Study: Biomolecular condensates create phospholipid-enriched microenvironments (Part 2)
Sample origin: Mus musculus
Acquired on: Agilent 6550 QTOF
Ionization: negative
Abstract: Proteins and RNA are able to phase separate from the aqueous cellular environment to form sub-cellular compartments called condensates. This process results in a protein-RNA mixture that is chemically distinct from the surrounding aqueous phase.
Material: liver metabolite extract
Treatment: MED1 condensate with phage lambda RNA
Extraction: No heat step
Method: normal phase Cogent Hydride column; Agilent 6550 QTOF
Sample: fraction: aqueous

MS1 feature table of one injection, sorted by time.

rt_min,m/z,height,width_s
2.74,505.012,1.6e4,17
2.76,339.009,1.6e4,20
2.77,481.131,2.3e4,19
2.77,489.121,2.0e4,16
2.79,167.020,2.4e4,18
2.79,113.025,2.1e4,16
2.79,126.905,1.8e4,19
2.79,375.006,1.5e4,13
2.79,419.008,1.4e4,12
2.81,176.999,2.9e4,106
2.81,238.019,2.2e4,14
2.81,470.025,1.6e4,6
2.81,403.000,1.5e4,17
2.81,481.016,1.4e4,11
2.84,146.988,2.0e4,19
2.84,320.992,1.7e4,23
2.84,505.069,1.5e4,9
2.84,352.011,1.3e4,7
2.86,358.039,2.0e4,10
2.86,355.005,1.3e4,6
2.87,485.005,1.4e4,8
2.89,189.058,4.2e4,18
2.89,185.011,3.5e4,42
2.89,71.014,2.8e4,20
2.89,437.014,2.2e4,18
2.89,238.984,2.1e4,27
2.89,499.013,1.3e4,6
2.91,127.002,2.2e4,42
2.91,385.002,1.8e4,33
2.91,371.001,1.5e4,11
2.91,449.011,1.5e4,13
2.92,208.936,1.6e4,9
2.92,645.087,1.4e4,12
2.92,264.998,1.4e4,7
2.92,467.008,1.4e4,11
2.94,262.993,2.4e4,35
2.94,356.991,1.9e4,8
2.94,330.004,1.4e4,13
2.97,417.009,1.9e4,28
2.97,278.004,1.6e4,8
2.99,357.097,2.4e4,13
2.99,44.997,1.9e4,18
3.01,206.029,1.7e4,13
3.01,274.995,1.4e4,4
3.02,186.046,2.7e4,14
3.02,338.066,1.7e4,7
3.02,255.000,1.7e4,15
3.02,459.000,1.7e4,22
3.04,287.993,2.9e4,18
3.04,290.019,2.5e4,13
3.04,317.009,1.8e4,22
3.06,387.025,2.8e4,9
3.06,271.989,1.9e4,8
3.07,269.984,2.8e4,11
3.07,115.944,2.1e4,17
3.09,473.028,3.6e4,39
3.09,331.021,2.0e4,31
3.10,289.989,2.6e4,13
3.10,136.892,1.8e4,15
3.12,260.023,2.5e4,19
3.14,119.035,2.2e4,15
3.14,192.051,2.1e4,8
3.15,333.037,4.4e4,53
3.15,196.905,2.3e4,40
3.17,468.995,2.8e4,41
3.22,149.046,3.7e4,16
3.22,607.132,2.6e4,43
3.24,302.996,2.5e4,61
3.25,622.133,2.5e4,50
3.25,199.038,2.0e4,6
3.27,301.006,3.9e4,17
3.27,223.026,2.7e4,12
3.29,369.008,2.4e4,38
3.30,289.270,2.9e4,8
3.40,290.015,2.5e4,16
3.40,248.582,2.3e4,5
3.45,312.901,2.4e4,18
3.47,294.890,3.6e4,36
3.47,80.965,2.8e4,11
3.47,311.902,2.7e4,26
3.49,193.036,2.4e4,10
3.50,165.018,3.6e4,26
3.50,123.545,2.0e4,6
3.52,158.106,2.9e4,38
3.52,146.042,2.4e4,24
3.54,337.078,3.6e4,11
3.55,246.941,2.1e4,8
3.57,88.004,2.4e4,26
3.57,143.082,2.1e4,14
3.58,220.989,2.7e4,25
3.60,343.082,4.3e4,14
3.63,255.233,3.3e4,37
3.67,151.014,3.3e4,7
3.67,283.264,2.7e4,32
3.78,105.019,3.4e4,10
3.80,533.102,4.5e4,13
3.80,190.036,4.2e4,194
3.82,347.004,2.9e4,198
3.83,289.281,4.5e4,15
3.96,103.004,3.5e4,22
4.00,331.035,3.1e4,29
4.05,239.078,4.0e4,36
4.05,401.075,3.9e4,15
4.05,131.035,2.6e4,15
4.07,118.981,4.1e4,21
4.07,463.188,3.8e4,61
4.07,262.972,2.9e4,25
4.07,193.036,2.7e4,10
4.11,85.029,2.8e4,19
4.13,239.023,4.0e4,59
4.15,87.009,3.8e4,37
4.28,118.991,4.4e4,96
4.45,383.101,4.2e4,21
4.48,282.085,3.1e4,18
4.51,294.983,2.8e4,25
4.58,215.065,3.2e4,27
4.59,192.991,2.7e4,60
4.66,226.996,2.5e4,31
4.68,114.934,3.5e4,47
4.68,241.011,2.6e4,12
4.76,134.895,2.7e4,28
4.79,39.004,3.1e4,75
4.79,165.020,2.6e4,22
4.83,255.233,3.6e4,61
4.83,220.989,3.4e4,115
4.84,154.949,3.3e4,77
4.88,252.997,2.4e4,37
4.89,195.906,3.3e4,33
4.94,283.264,2.8e4,33
4.94,88.004,2.6e4,21
4.96,309.040,4.1e4,25
4.97,143.083,2.9e4,58
5.06,241.011,2.8e4,19
5.16,616.105,3.7e4,25
5.19,248.086,2.5e4,8
5.22,168.015,4.5e4,14
5.22,611.080,2.7e4,10
5.24,111.947,2.3e4,6
5.29,289.062,4.1e4,10
5.44,138.986,3.3e4,61
5.44,123.545,3.2e4,52
5.60,573.127,3.4e4,11
5.60,616.106,2.7e4,10
5.67,333.038,4.1e4,120
5.77,194.992,2.7e4,14
6.07,130.993,2.6e4,9
6.15,306.041,3.9e4,32
6.17,168.988,3.2e4,16
6.41,458.120,4.2e4,7
6.46,191.020,3.8e4,135
6.53,305.044,4.0e4,10
6.64,749.079,3.7e4,6
6.66,499.050,3.9e4,8
6.66,874.094,3.8e4,5
6.68,918.154,2.5e4,5
7.06,195.052,3.6e4,7
7.27,138.972,4.3e4,12
7.31,203.104,2.5e4,7
7.36,73.040,2.7e4,5
7.42,203.104,2.6e4,6
7.64,172.958,2.7e4,20
7.70,389.051,2.9e4,18
7.75,324.094,3.7e4,8
7.99,144.995,3.3e4,8
8.08,565.128,3.4e4,4
8.27,282.021,2.8e4,18
8.30,393.012,3.8e4,64
8.30,173.009,3.3e4,4
8.32,389.015,3.2e4,58
8.38,145.540,3.4e4,36
8.38,147.030,3.3e4,7
8.40,370.062,3.2e4,54
8.40,118.994,2.8e4,94
8.40,168.991,2.7e4,96
8.41,650.057,3.0e4,6
8.51,352.052,4.0e4,34
8.53,218.076,2.8e4,4
8.55,190.036,4.4e4,6
8.55,127.077,2.8e4,5
8.56,144.994,4.5e4,131
8.58,148.044,3.1e4,5
8.58,187.098,2.9e4,7
8.60,308.996,2.2e4,4
8.60,784.148,2.0e4,7
8.61,268.050,3.6e4,6
8.61,314.971,3.3e4,4
8.61,89.024,3.2e4,6
8.61,71.014,2.6e4,4
8.63,1034.992,4.0e4,90
8.63,162.983,3.6e4,137
8.63,235.993,3.2e4,7
8.63,264.967,3.1e4,4
8.65,417.073,4.3e4,138
8.65,194.990,2.3e4,80
8.66,560.078,2.7e4,13
8.66,174.952,2.0e4,8
8.68,325.034,3.9e4,7
8.70,220.940,4.1e4,7
8.70,251.004,2.9e4,5
8.71,60.993,3.6e4,15
8.71,287.954,2.6e4,8
8.73,276.994,1.9e4,14
8.75,640.139,3.5e4,5
8.75,195.906,3.2e4,73
8.75,607.133,2.3e4,12
8.78,242.987,2.7e4,113
8.78,170.992,2.7e4,79
8.80,99.009,4.0e4,10
8.80,161.045,2.3e4,4
8.83,289.960,3.3e4,9
8.85,250.002,2.4e4,7
8.85,220.989,2.2e4,19
8.86,146.046,4.0e4,14
8.86,138.985,3.0e4,102
8.88,252.998,2.3e4,68
8.88,249.977,2.2e4,67
8.89,864.575,3.7e4,6
8.91,68.996,3.9e4,138
8.91,173.082,3.8e4,5
8.91,145.540,2.2e4,20
8.93,130.993,2.3e4,81
8.94,840.575,3.8e4,8
8.94,607.132,2.2e4,8
8.94,336.899,2.1e4,8
8.96,276.047,3.8e4,13
8.96,189.052,2.1e4,4
8.99,173.006,2.8e4,4
9.01,188.982,3.9e4,141
9.01,129.020,3.0e4,6
9.01,536.827,2.3e4,7
9.01,204.063,1.8e4,4
9.03,94.995,3.4e4,108
9.03,842.591,1.8e4,4
9.06,192.991,1.4e4,39
9.08,480.130,2.0e4,7
9.08,244.058,1.7e4,13
9.08,596.021,1.6e4,16
9.09,174.089,4.0e4,15
9.09,378.097,2.8e4,7
9.09,323.032,2.1e4,13
9.09,401.998,1.8e4,15
9.09,230.990,1.3e4,31
9.11,523.820,3.6e4,10
9.11,300.023,2.0e4,13
9.11,509.312,1.6e4,4
9.13,158.939,1.2e4,37
9.14,287.983,4.5e4,6
9.14,128.036,3.4e4,8
9.14,144.067,2.7e4,6
9.14,170.046,2.6e4,6
9.16,159.067,1.6e4,10
9.16,238.984,1.4e4,18
9.16,427.004,1.2e4,10
9.18,605.145,4.0e4,10
9.18,276.995,1.7e4,42
9.18,234.996,1.4e4,30
9.18,404.047,1.4e4,8
9.18,431.011,1.1e4,7
9.18,418.022,9.6e3,7
9.19,613.139,2.4e4,9
9.19,302.069,1.3e4,7
9.19,202.998,1.3e4,33
9.19,331.028,1.2e4,6
9.19,61.018,1.1e4,23
9.19,417.008,9.4e3,11
9.21,376.994,1.0e4,4
9.21,212.982,9.6e3,16
9.21,182.989,9.0e3,14
9.23,156.003,2.1e4,42
9.23,161.045,1.9e4,6
9.23,369.005,1.1e4,8
9.23,367.005,1.1e4,26
9.23,267.010,1.1e4,23
9.23,473.023,9.8e3,7
9.23,141.017,9.6e3,20
9.23,306.000,9.5e3,13
9.23,769.993,8.0e3,4
9.23,371.869,7.9e3,5
9.24,330.076,4.4e4,7
9.24,88.040,3.1e4,8
9.24,270.066,3.1e4,7
9.24,156.030,1.3e4,5
9.24,171.140,1.0e4,18
9.24,469.011,9.8e3,7
9.24,44.997,9.5e3,22
9.24,157.123,8.8e3,12
9.24,204.992,8.0e3,15
9.24,133.924,8.0e3,11
9.24,143.108,6.3e3,9
9.26,203.068,4.5e4,10
9.26,290.033,2.4e4,6
9.26,428.041,2.1e4,7
9.26,320.999,1.8e4,8
9.26,204.015,1.0e4,9
9.26,288.951,1.0e4,21
9.26,142.995,9.1e3,20
9.26,269.249,7.6e3,15
9.26,449.098,7.4e3,15
9.26,207.003,7.3e3,12
9.26,419.010,7.2e3,8
9.26,337.006,6.8e3,7
9.28,258.038,3.8e4,8
9.28,319.008,3.3e4,10
9.28,202.073,2.0e4,6
9.28,212.060,1.3e4,7
9.28,317.030,1.2e4,7
9.28,402.006,8.9e3,11
9.28,307.003,8.2e3,13
9.28,270.004,7.9e3,14
9.29,668.191,1.5e4,5
9.29,566.915,1.2e4,8
9.29,218.990,1.2e4,28
9.29,113.926,1.1e4,25
9.29,632.090,7.8e3,5
9.29,339.010,7.5e3,16
9.29,325.004,7.0e3,7
9.31,449.017,3.7e4,36
9.31,229.046,2.5e4,8
9.31,97.960,2.3e4,38
9.31,266.931,1.7e4,30
9.31,564.919,1.7e4,11
9.31,376.986,1.6e4,15
9.31,548.946,9.8e3,6
9.31,185.057,9.8e3,13
9.31,999.083,8.7e3,5
9.31,451.008,7.5e3,7
9.31,203.102,7.0e3,7
9.32,707.002,4.4e4,9
9.32,467.027,4.2e4,37
9.32,390.955,4.1e4,8
9.32,254.913,3.6e4,30
9.32,253.915,3.0e4,30
9.32,330.894,2.4e4,24
9.32,252.015,1.7e4,41
9.32,302.995,1.6e4,22
9.32,746.955,1.4e4,6
9.32,1065.004,1.4e4,5
9.32,392.051,1.4e4,23
9.32,430.999,1.2e4,11
9.32,715.004,1.0e4,5
9.32,1001.084,8.5e3,4
9.32,527.004,8.3e3,8
9.34,176.996,3.2e4,12
9.34,392.951,2.0e4,10
9.34,616.069,1.8e4,10
9.34,374.985,1.6e4,9
9.34,748.954,1.4e4,6
9.34,618.065,1.3e4,8
9.34,744.960,1.3e4,7
9.34,1063.005,1.2e4,5
9.34,285.003,1.2e4,31
9.34,1067.002,1.2e4,4
9.34,1061.010,1.1e4,5
9.34,1003.082,9.2e3,4
9.34,568.914,8.5e3,6
9.34,196.985,7.8e3,4
9.34,265.002,7.3e3,13
9.34,381.006,7.2e3,6
9.36,649.080,3.2e4,11
9.36,156.928,2.6e4,36
9.36,177.994,2.2e4,9
9.36,394.950,1.4e4,9
9.36,210.005,1.1e4,14
9.38,351.104,2.4e4,10
9.38,822.132,1.9e4,8
9.38,824.130,1.3e4,5
9.38,650.074,9.6e3,7
9.38,451.012,8.6e3,17
9.38,287.003,7.8e3,8
9.38,254.997,7.7e3,9
9.41,701.008,3.5e4,11
9.41,308.099,3.2e4,18
9.41,94.981,3.0e4,99
9.41,705.005,2.3e4,12
9.41,39.004,1.6e4,40
9.41,568.048,9.3e3,4
9.41,284.942,9.3e3,17
9.41,212.979,9.3e3,15
9.41,304.999,9.0e3,17
9.41,147.030,8.2e3,15
9.41,499.012,6.7e3,9
9.42,566.092,2.2e4,11
9.42,1051.018,1.0e4,4
9.42,319.005,1.0e4,7
9.42,187.999,9.6e3,8
9.42,545.011,7.5e3,14
9.42,241.217,7.2e3,5
9.44,275.052,1.4e4,17
9.44,469.009,1.2e4,12
9.44,418.076,1.2e4,32
9.44,450.019,9.7e3,19
9.44,435.002,9.0e3,18
9.44,1053.016,8.3e3,5
9.46,610.074,1.7e4,10
9.46,1049.021,1.0e4,4
9.46,205.035,1.0e4,5
9.46,318.008,9.4e3,10
9.46,505.012,7.7e3,17
9.47,699.009,2.6e4,12
9.47,1045.022,1.2e4,6
